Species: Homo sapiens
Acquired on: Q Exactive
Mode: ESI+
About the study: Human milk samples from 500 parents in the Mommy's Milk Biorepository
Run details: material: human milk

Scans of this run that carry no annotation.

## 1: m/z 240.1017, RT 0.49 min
>70%: 240.1022
<10%: 57.0341, 61.0791, 66.0744, 85.0286, 89.0598, 95.8707, 100.9143, 111.0438, 120.0118, 122.0271, 127.0388, 145.0500, 151.0748, 151.9835, 153.0522, 153.8239, 169.1446, 195.1232, 224.0909

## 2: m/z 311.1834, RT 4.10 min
>70%: 311.1830
10-30%: 81.0702, 156.0115, 156.0768
<10%: 83.9513, 90.1037, 95.0856, 100.9827, 107.9667, 108.0442, 123.0805, 130.1327, 137.0962, 218.0238, 275.2011, 293.2106

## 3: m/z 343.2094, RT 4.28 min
>70%: 343.2093
10-30%: 80.9481, 164.0709
<10%: 90.9769, 95.0857, 103.8990, 106.0654, 127.0388, 135.1346, 145.0499, 271.6955, 273.1840, 291.1957, 314.0224, 327.1706

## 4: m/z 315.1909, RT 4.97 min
>70%: 315.1912
10-30%: 57.0705, 64.9778, 81.0701, 95.0856, 109.1013, 149.0598
<10%: 60.9414, 67.0547, 69.0703, 71.0495, 83.0857, 115.0182, 121.1013, 135.1168, 136.1123, 137.0960, 152.1153, 178.9577, 182.1177, 217.1530, 229.0836, 232.9288, 239.2436, 240.1431
